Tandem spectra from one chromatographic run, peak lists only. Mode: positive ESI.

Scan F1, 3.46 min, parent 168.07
- (151.048,0.11)
- (149.930,0.75)
- (141.098,0.05)
- (140.004,0.15)
- (138.026,0.06)
- (135.962,0.09)
- (126.927,0.07)
- (125.894,1.00)
- (124.962,0.03)
- (123.892,0.08)
- (122.017,0.11)
- (111.979,0.10)
- (109.001,0.03)
- (107.986,0.05)

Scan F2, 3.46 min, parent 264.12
- (247.038,0.16)
- (246.056,1.00)
- (236.065,0.20)
- (229.155,0.06)
- (227.961,0.06)
- (222.081,0.04)
- (220.131,0.13)
- (219.153,0.06)
- (218.096,0.12)
- (204.906,0.03)
- (204.026,0.05)
- (202.062,0.06)
- (178.062,0.11)
- (174.046,0.03)

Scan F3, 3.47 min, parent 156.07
- (146.970,0.03)
- (138.961,0.09)
- (138.009,0.58)
- (129.064,0.03)
- (128.069,0.19)
- (125.966,0.03)
- (124.065,0.07)
- (113.985,1.00)
- (111.056,0.04)
- (109.947,0.15)
- (98.112,0.02)
- (95.963,0.06)
- (94.976,0.02)
- (85.879,0.05)

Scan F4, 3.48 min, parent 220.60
- (211.126,0.21)
- (204.057,0.11)
- (203.011,1.00)
- (202.083,0.94)
- (193.049,0.26)
- (192.167,0.11)
- (178.858,0.12)
- (178.031,0.21)
- (177.009,0.22)
- (176.113,0.14)
- (175.077,0.12)
- (174.025,0.11)
- (161.035,0.14)
- (160.039,0.13)

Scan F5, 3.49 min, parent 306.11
- (289.097,0.26)
- (288.128,1.00)
- (287.115,0.25)
- (278.072,0.06)
- (270.137,0.12)
- (263.094,0.08)
- (262.048,0.15)
- (261.092,0.11)
- (260.149,0.15)
- (259.210,0.05)
- (247.079,0.12)
- (246.185,0.10)
- (244.898,0.07)
- (244.012,0.09)

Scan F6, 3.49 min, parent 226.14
- (208.975,0.29)
- (208.089,0.94)
- (198.171,0.07)
- (190.098,0.07)
- (184.124,0.05)
- (182.069,0.81)
- (181.053,0.05)
- (180.056,0.15)
- (166.091,0.07)
- (164.129,0.07)
- (152.126,0.07)
- (150.050,0.05)
- (102.003,1.00)
- (72.006,0.05)

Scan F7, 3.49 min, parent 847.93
- (829.993,1.00)
- (829.154,0.77)
- (828.586,0.65)
- (785.203,0.31)
- (759.199,0.35)
- (726.953,0.18)
- (680.964,0.20)
- (678.261,0.20)
- (670.030,0.31)
- (663.238,0.34)
- (654.313,0.26)
- (626.055,0.20)
- (528.145,0.23)
- (453.268,0.31)

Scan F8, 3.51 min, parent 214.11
- (214.111,0.09)
- (204.861,0.03)
- (196.995,0.05)
- (196.111,0.54)
- (186.175,0.05)
- (177.997,0.04)
- (170.123,0.04)
- (168.056,1.00)
- (158.025,0.03)
- (154.006,0.11)
- (149.962,0.06)
- (128.069,0.03)
- (126.020,0.03)
- (122.034,0.16)

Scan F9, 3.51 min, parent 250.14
- (240.882,0.07)
- (232.991,0.41)
- (232.078,1.00)
- (222.168,0.10)
- (214.174,0.06)
- (208.180,0.07)
- (206.090,0.25)
- (205.116,0.14)
- (204.095,0.27)
- (192.037,0.05)
- (190.086,0.09)
- (186.064,0.06)
- (163.015,0.07)
- (145.933,0.05)

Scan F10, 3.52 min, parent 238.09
- (220.926,0.12)
- (220.011,1.00)
- (210.081,0.08)
- (196.025,0.03)
- (194.094,0.06)
- (193.094,0.06)
- (192.042,0.14)
- (186.999,0.04)
- (181.915,0.04)
- (178.135,0.06)
- (176.007,0.04)
- (151.905,0.04)
- (114.022,0.04)
- (111.083,0.03)

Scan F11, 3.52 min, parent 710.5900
- (701.606,0.13)
- (693.044,0.63)
- (692.184,1.00)
- (674.214,0.25)
- (667.156,0.10)
- (666.150,0.12)
- (648.380,0.10)
- (630.435,0.09)
- (626.884,0.16)
- (612.508,0.10)
- (598.246,0.09)
- (585.946,0.11)
- (568.041,0.14)
- (514.406,0.13)

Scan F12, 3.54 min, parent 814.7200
- (796.970,0.50)
- (796.145,1.00)
- (782.355,0.37)
- (777.677,0.37)
- (773.206,0.31)
- (769.217,0.23)
- (730.898,0.30)
- (646.240,0.22)
- (608.447,0.22)
- (550.305,0.20)
- (446.139,0.31)
- (425.897,0.32)
- (420.283,0.22)
- (396.090,0.24)

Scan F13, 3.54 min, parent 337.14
- (320.188,0.13)
- (319.056,1.00)
- (318.146,0.05)
- (307.024,0.03)
- (301.914,0.03)
- (300.967,0.04)
- (300.075,0.04)
- (293.150,0.05)
- (292.013,0.06)
- (291.055,0.10)
- (278.242,0.03)
- (276.102,0.03)
- (275.148,0.05)
- (128.044,0.13)

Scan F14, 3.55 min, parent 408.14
- (390.963,0.29)
- (390.100,1.00)
- (389.068,0.06)
- (380.172,0.05)
- (376.245,0.03)
- (373.269,0.03)
- (371.881,0.06)
- (364.074,0.11)
- (363.138,0.07)
- (362.084,0.14)
- (361.244,0.06)
- (347.993,0.05)
- (346.209,0.05)
- (311.172,0.03)

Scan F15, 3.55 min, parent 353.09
- (336.106,0.27)
- (335.047,1.00)
- (334.179,0.32)
- (317.191,0.10)
- (309.047,0.17)
- (308.217,0.10)
- (307.092,0.13)
- (306.183,0.06)
- (293.165,0.06)
- (292.106,0.06)
- (291.115,0.07)
- (290.221,0.04)
- (289.165,0.05)
- (263.210,0.04)

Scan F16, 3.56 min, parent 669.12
- (652.031,0.12)
- (651.155,1.00)
- (650.130,0.35)
- (640.657,0.12)
- (634.063,0.15)
- (633.161,0.12)
- (632.171,0.16)
- (625.242,0.26)
- (624.218,0.18)
- (623.120,0.36)
- (597.236,0.22)
- (579.914,0.13)
- (566.982,0.12)
- (545.195,0.13)

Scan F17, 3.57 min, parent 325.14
- (308.063,0.18)
- (307.098,1.00)
- (297.238,0.05)
- (290.156,0.03)
- (288.917,0.07)
- (281.187,0.18)
- (280.076,0.05)
- (279.040,0.14)
- (269.129,0.22)
- (268.087,0.15)
- (264.842,0.03)
- (264.096,0.04)
- (261.158,0.03)
- (192.959,0.03)

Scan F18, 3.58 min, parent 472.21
- (455.059,0.56)
- (454.160,1.00)
- (453.301,0.41)
- (437.154,0.21)
- (436.059,0.23)
- (429.157,0.07)
- (428.170,0.13)
- (427.207,0.13)
- (426.133,0.13)
- (419.300,0.07)
- (411.805,0.09)
- (373.949,0.07)
- (340.924,0.06)
- (315.359,0.05)

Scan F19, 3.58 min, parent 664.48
- (647.242,0.30)
- (646.227,1.00)
- (642.487,0.14)
- (628.817,0.32)
- (628.017,0.16)
- (621.417,0.10)
- (620.259,0.09)
- (619.291,0.08)
- (601.022,0.11)
- (590.584,0.27)
- (566.839,0.16)
- (556.326,0.08)
- (460.172,0.09)
- (354.037,0.09)

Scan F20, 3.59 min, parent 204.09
- (194.994,0.03)
- (187.070,0.12)
- (185.961,1.00)
- (176.028,0.17)
- (172.185,0.05)
- (167.975,0.34)
- (163.159,0.03)
- (162.087,0.10)
- (161.012,0.04)
- (158.125,0.10)
- (147.108,0.03)
- (144.049,0.06)
- (137.897,0.08)
- (125.862,0.43)

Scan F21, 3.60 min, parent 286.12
- (269.127,0.17)
- (268.065,0.86)
- (267.078,0.05)
- (254.053,1.00)
- (249.985,0.06)
- (243.160,0.05)
- (242.272,0.12)
- (241.185,0.05)
- (240.175,0.15)
- (227.002,0.59)
- (226.037,0.38)
- (224.077,0.04)
- (166.112,0.05)
- (123.012,0.10)

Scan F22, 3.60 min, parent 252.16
- (242.928,0.04)
- (234.962,0.13)
- (234.089,1.00)
- (224.074,0.02)
- (220.094,0.05)
- (215.965,0.03)
- (210.133,0.03)
- (208.110,0.12)
- (207.105,0.03)
- (206.066,0.08)
- (194.041,0.30)
- (192.079,0.07)
- (189.936,0.02)
- (175.175,0.03)

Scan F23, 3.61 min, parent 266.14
- (249.021,0.08)
- (248.068,1.00)
- (238.137,0.04)
- (229.987,0.05)
- (221.961,0.08)
- (221.157,0.03)
- (220.062,0.09)
- (206.093,0.09)
- (204.166,0.03)
- (202.188,0.04)
- (180.089,0.04)
- (178.099,0.04)
- (164.047,0.10)
- (161.919,0.03)

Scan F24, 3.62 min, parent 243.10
- (225.921,0.27)
- (225.072,1.00)
- (224.153,0.17)
- (215.091,0.13)
- (211.132,0.06)
- (207.251,0.09)
- (199.105,0.11)
- (198.233,0.09)
- (197.034,0.14)
- (196.076,0.10)
- (182.819,0.06)
- (182.173,0.10)
- (181.079,0.08)
- (126.927,0.36)

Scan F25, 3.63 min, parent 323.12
- (313.950,0.05)
- (306.039,0.16)
- (305.084,1.00)
- (304.143,0.04)
- (287.993,0.04)
- (287.155,0.08)
- (279.059,0.10)
- (278.075,0.05)
- (277.205,0.12)
- (264.206,0.05)
- (263.244,0.05)
- (261.009,0.09)
- (259.009,0.04)
- (243.109,0.07)

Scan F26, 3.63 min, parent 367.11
- (350.072,0.21)
- (349.103,1.00)
- (348.058,0.38)
- (339.210,0.07)
- (331.087,0.15)
- (323.191,0.17)
- (322.096,0.08)
- (321.096,0.18)
- (320.099,0.05)
- (313.017,0.05)
- (306.171,0.11)
- (305.060,0.08)
- (287.124,0.06)
- (263.021,0.05)

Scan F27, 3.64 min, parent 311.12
- (294.031,0.20)
- (292.993,1.00)
- (289.294,0.05)
- (279.044,0.04)
- (275.047,0.10)
- (267.157,0.15)
- (266.122,0.05)
- (265.005,0.18)
- (262.906,0.04)
- (252.104,0.05)
- (251.161,0.05)
- (249.962,0.05)
- (249.256,0.05)
- (237.219,0.04)

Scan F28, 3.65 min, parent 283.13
- (274.094,0.04)
- (266.050,0.17)
- (265.083,1.00)
- (264.164,0.06)
- (255.071,0.05)
- (251.303,0.07)
- (247.012,0.12)
- (239.195,0.11)
- (238.090,0.07)
- (237.077,0.14)
- (223.919,0.04)
- (222.989,0.06)
- (221.163,0.09)
- (195.118,0.11)

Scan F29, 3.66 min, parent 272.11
- (255.021,0.15)
- (254.094,1.00)
- (253.232,0.05)
- (235.834,0.09)
- (230.048,0.08)
- (228.184,0.23)
- (226.119,0.18)
- (213.153,0.04)
- (212.140,0.15)
- (211.221,0.09)
- (209.994,0.04)
- (209.233,0.04)
- (168.091,0.11)
- (128.119,0.04)

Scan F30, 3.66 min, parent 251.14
- (242.176,0.07)
- (233.944,0.16)
- (233.096,1.00)
- (232.218,0.03)
- (222.969,0.04)
- (214.940,0.03)
- (209.206,0.04)
- (207.148,0.18)
- (206.062,0.03)
- (205.006,0.15)
- (191.975,0.02)
- (191.086,0.05)
- (189.087,0.03)
- (152.027,0.02)

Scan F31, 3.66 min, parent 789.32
- (772.014,1.00)
- (770.992,0.63)
- (753.333,0.28)
- (752.502,0.33)
- (729.447,0.26)
- (715.766,0.31)
- (681.222,0.30)
- (643.035,0.23)
- (610.982,0.37)
- (554.329,0.39)
- (429.268,0.26)
- (362.336,0.25)
- (360.901,0.32)
- (355.101,0.26)

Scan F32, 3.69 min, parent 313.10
- (303.728,0.06)
- (296.121,0.18)
- (295.082,1.00)
- (294.270,0.05)
- (285.178,0.08)
- (277.134,0.14)
- (269.069,0.14)
- (268.066,0.07)
- (267.067,0.15)
- (252.134,0.04)
- (251.191,0.08)
- (240.122,0.05)
- (235.157,0.05)
- (225.078,0.08)

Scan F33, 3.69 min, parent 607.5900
- (591.190,0.13)
- (589.962,0.80)
- (589.082,1.00)
- (577.132,0.07)
- (572.177,0.12)
- (571.130,0.27)
- (563.220,0.15)
- (561.700,0.07)
- (560.835,0.13)
- (544.658,0.10)
- (527.390,0.07)
- (514.105,0.07)
- (499.754,0.08)
- (314.134,0.10)

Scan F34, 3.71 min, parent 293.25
- (284.130,0.03)
- (276.115,0.24)
- (275.000,0.55)
- (265.090,0.05)
- (257.078,0.07)
- (250.233,0.03)
- (249.009,0.11)
- (248.149,0.05)
- (247.043,0.11)
- (234.006,0.07)
- (233.221,0.03)
- (231.012,0.04)
- (129.115,0.04)
- (128.050,1.00)

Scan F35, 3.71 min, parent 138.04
- (123.115,0.03)
- (120.904,1.00)
- (119.885,0.28)
- (111.011,0.17)
- (110.053,0.48)
- (108.130,0.01)
- (97.004,0.15)
- (96.042,0.83)
- (95.118,0.07)
- (84.057,0.08)
- (83.120,0.02)
- (82.008,0.04)
- (68.952,0.08)

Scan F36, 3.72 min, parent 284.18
- (274.729,0.05)
- (266.997,0.23)
- (266.137,1.00)
- (252.070,0.07)
- (248.049,0.18)
- (241.079,0.04)
- (240.191,0.12)
- (239.195,0.09)
- (238.160,0.24)
- (224.132,0.12)
- (222.038,0.06)
- (220.028,0.05)
- (204.126,0.05)
- (186.119,0.10)

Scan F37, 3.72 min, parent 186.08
- (186.078,0.07)
- (169.102,0.12)
- (167.968,1.00)
- (150.928,0.24)
- (143.969,0.20)
- (142.122,0.06)
- (139.983,0.13)
- (138.022,0.05)
- (126.984,0.05)
- (125.890,0.19)
- (112.088,0.07)
- (98.982,0.07)
- (97.944,0.06)
- (88.024,0.06)

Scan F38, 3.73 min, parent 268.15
- (268.149,0.17)
- (258.892,0.06)
- (251.137,0.14)
- (250.074,1.00)
- (240.097,0.06)
- (239.269,0.05)
- (236.092,0.06)
- (224.174,0.09)
- (223.167,0.08)
- (222.061,0.12)
- (208.066,0.10)
- (205.978,0.06)
- (204.057,0.05)
- (194.116,0.05)

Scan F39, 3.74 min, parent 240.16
- (223.000,0.14)
- (222.056,1.00)
- (212.052,0.26)
- (204.081,0.06)
- (198.091,0.04)
- (196.047,0.07)
- (195.010,0.52)
- (194.050,0.17)
- (182.170,0.07)
- (180.843,0.04)
- (180.002,0.10)
- (176.068,0.03)
- (166.142,0.07)
- (150.084,0.19)

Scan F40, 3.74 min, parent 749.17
- (739.720,0.26)
- (732.804,0.16)
- (731.188,1.00)
- (713.943,0.08)
- (713.068,0.27)
- (704.905,0.16)
- (687.187,0.15)
- (676.052,0.31)
- (549.403,0.09)
- (529.689,0.16)
- (409.090,0.09)
- (359.250,0.08)
- (328.954,0.07)
- (325.280,0.09)

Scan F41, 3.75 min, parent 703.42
- (686.353,0.49)
- (685.214,1.00)
- (668.191,0.30)
- (667.239,0.19)
- (665.616,0.17)
- (659.167,0.20)
- (643.731,0.14)
- (631.315,0.14)
- (599.403,0.29)
- (583.198,0.15)
- (556.372,0.19)
- (552.996,0.18)
- (551.760,0.36)
- (358.033,0.14)

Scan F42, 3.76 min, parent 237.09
- (220.104,0.22)
- (219.058,1.00)
- (209.085,0.12)
- (200.928,0.07)
- (195.167,0.06)
- (193.127,0.15)
- (191.050,0.26)
- (178.049,0.08)
- (177.104,0.07)
- (174.934,0.16)
- (164.001,0.83)
- (151.041,0.05)
- (133.919,0.07)
- (119.963,0.31)

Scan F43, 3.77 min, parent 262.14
- (247.066,0.14)
- (244.983,0.26)
- (244.043,1.00)
- (234.096,0.09)
- (227.183,0.05)
- (226.126,0.12)
- (220.021,0.10)
- (219.082,0.05)
- (218.047,0.28)
- (217.017,0.11)
- (216.125,0.31)
- (204.047,0.06)
- (202.026,0.14)
- (190.129,0.06)

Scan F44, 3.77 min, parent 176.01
- (159.055,0.16)
- (157.985,1.00)
- (157.141,0.04)
- (147.967,0.53)
- (144.123,0.04)
- (133.952,0.09)
- (132.883,0.04)
- (130.983,0.12)
- (130.040,0.32)
- (119.995,0.04)
- (116.097,0.04)
- (100.878,0.06)
- (98.080,0.06)
- (89.096,0.09)

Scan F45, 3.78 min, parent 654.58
- (637.025,0.93)
- (636.084,1.00)
- (635.548,0.55)
- (618.920,0.20)
- (618.160,0.51)
- (614.124,0.15)
- (610.218,0.25)
- (609.157,0.17)
- (600.251,0.10)
- (595.385,0.15)
- (582.040,0.10)
- (558.122,0.11)
- (549.462,0.16)
- (348.271,0.12)

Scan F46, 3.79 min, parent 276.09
- (259.001,0.16)
- (258.092,1.00)
- (248.225,0.07)
- (241.171,0.06)
- (240.066,0.13)
- (232.212,0.19)
- (231.105,0.08)
- (230.183,0.18)
- (216.140,0.08)
- (214.169,0.06)
- (203.139,0.08)
- (201.986,0.07)
- (187.199,0.05)
- (186.043,0.05)

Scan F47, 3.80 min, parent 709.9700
- (692.762,0.17)
- (692.040,1.00)
- (691.153,0.89)
- (674.004,0.13)
- (666.196,0.32)
- (665.249,0.23)
- (664.526,0.13)
- (656.758,0.24)
- (653.598,0.15)
- (634.325,0.23)
- (568.336,0.11)
- (520.609,0.18)
- (517.657,0.13)
- (404.139,0.15)

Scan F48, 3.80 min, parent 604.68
- (596.172,0.09)
- (595.379,0.22)
- (588.011,0.09)
- (587.166,0.67)
- (586.050,1.00)
- (568.910,0.27)
- (568.057,0.13)
- (560.273,0.34)
- (544.835,0.14)
- (542.235,0.15)
- (524.014,0.10)
- (433.087,0.09)
- (418.428,0.10)
- (339.268,0.08)

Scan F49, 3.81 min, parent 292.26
- (275.136,0.64)
- (274.137,1.00)
- (264.201,0.12)
- (263.142,0.07)
- (256.199,0.07)
- (249.144,0.10)
- (248.169,0.36)
- (247.059,0.13)
- (246.148,0.29)
- (234.159,0.07)
- (232.110,0.15)
- (229.961,0.07)
- (129.052,0.43)
- (128.078,0.44)

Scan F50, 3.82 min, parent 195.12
- (177.932,0.10)
- (177.024,0.78)
- (175.977,0.03)
- (166.955,0.08)
- (153.078,0.06)
- (152.046,0.02)
- (150.959,0.22)
- (150.050,0.03)
- (148.913,0.04)
- (137.966,0.04)
- (134.862,0.03)
- (132.932,1.00)
- (107.017,0.09)
- (88.880,0.97)

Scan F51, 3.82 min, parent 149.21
- (140.105,0.13)
- (132.957,0.32)
- (132.057,0.13)
- (130.994,1.00)
- (129.001,0.04)
- (125.998,0.04)
- (120.927,0.50)
- (118.052,0.04)
- (107.861,0.11)
- (107.016,0.10)
- (104.915,0.07)
- (90.014,0.07)
- (86.956,0.18)
- (80.890,0.04)

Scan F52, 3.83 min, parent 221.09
- (213.077,0.02)
- (211.920,0.03)
- (204.006,0.16)
- (202.993,0.44)
- (202.141,0.05)
- (193.011,0.05)
- (191.925,0.02)
- (179.082,0.05)
- (177.147,0.05)
- (175.956,0.03)
- (174.997,1.00)
- (174.093,0.03)
- (164.935,0.03)
- (151.096,0.02)

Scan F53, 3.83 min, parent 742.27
- (733.182,0.20)
- (725.006,0.14)
- (724.140,1.00)
- (722.408,0.09)
- (719.764,0.10)
- (706.780,0.08)
- (688.869,0.08)
- (678.163,0.08)
- (677.101,0.07)
- (668.572,0.15)
- (590.848,0.08)
- (578.203,0.11)
- (560.833,0.09)
- (524.982,0.08)

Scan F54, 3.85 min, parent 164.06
- (154.988,0.03)
- (146.887,1.00)
- (145.897,0.38)
- (135.952,0.12)
- (135.026,0.03)
- (126.020,0.12)
- (118.966,0.03)
- (113.007,0.38)
- (100.968,0.07)
- (89.914,0.12)
- (86.978,0.06)
- (83.024,0.11)
- (72.942,0.07)
- (57.990,0.06)

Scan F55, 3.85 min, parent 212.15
- (195.017,0.82)
- (194.015,1.00)
- (184.042,0.11)
- (181.859,0.09)
- (180.004,0.12)
- (170.039,0.07)
- (168.075,0.08)
- (167.013,0.07)
- (166.030,0.16)
- (152.124,0.14)
- (138.136,0.08)
- (126.008,0.07)
- (98.013,0.09)
- (83.903,0.06)

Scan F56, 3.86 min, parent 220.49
- (211.235,0.04)
- (204.064,0.08)
- (203.024,0.36)
- (202.037,0.39)
- (192.953,0.03)
- (192.052,0.05)
- (179.134,0.06)
- (177.963,0.04)
- (177.068,0.06)
- (176.035,0.09)
- (175.004,1.00)
- (174.118,0.07)
- (161.093,0.06)
- (159.977,0.04)

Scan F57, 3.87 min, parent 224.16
- (207.121,0.11)
- (206.032,1.00)
- (196.218,0.08)
- (181.971,0.06)
- (180.068,0.16)
- (178.950,0.12)
- (178.035,0.27)
- (167.929,0.06)
- (164.955,0.07)
- (164.051,0.23)
- (160.974,0.05)
- (150.079,0.06)
- (119.092,0.05)
- (109.959,0.10)

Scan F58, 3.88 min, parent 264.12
- (249.069,0.03)
- (247.113,0.12)
- (246.080,1.00)
- (236.058,0.07)
- (232.184,0.04)
- (228.115,0.06)
- (222.174,0.04)
- (220.154,0.17)
- (218.059,0.19)
- (204.928,0.05)
- (204.093,0.07)
- (202.143,0.05)
- (191.996,0.05)
- (174.052,0.04)

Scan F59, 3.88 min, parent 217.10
- (207.888,0.10)
- (200.158,0.55)
- (198.988,1.00)
- (198.200,0.25)
- (194.121,0.10)
- (190.172,0.09)
- (189.131,0.45)
- (185.073,0.14)
- (174.960,0.13)
- (173.014,0.44)
- (172.111,0.29)
- (171.030,0.13)
- (158.032,0.12)
- (128.936,0.16)

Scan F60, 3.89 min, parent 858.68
- (841.987,0.19)
- (840.946,1.00)
- (840.410,0.98)
- (839.800,0.96)
- (814.890,0.50)
- (813.671,0.47)
- (742.900,0.19)
- (631.064,0.20)
- (596.234,0.28)
- (500.146,0.19)
- (452.384,0.20)
- (437.467,0.19)
- (383.308,0.19)
- (366.928,0.17)

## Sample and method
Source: Spheciospongia vesparium
Instrument: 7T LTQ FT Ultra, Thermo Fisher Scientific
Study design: Dissolved organic matter in reef seawater was profiled to test how sponge metabolism changes its composition. Seawater entering (inhalant) and exiting (exhalent) two Caribbean sponge species was compared with off reef seawater.
Sample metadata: method: reverse phase LC, positive ESI, FT-ICR; treatment: exhalent seawater; material: seawater dissolved organic matter extract; setting: near-shore hard bottom reef
Dataset: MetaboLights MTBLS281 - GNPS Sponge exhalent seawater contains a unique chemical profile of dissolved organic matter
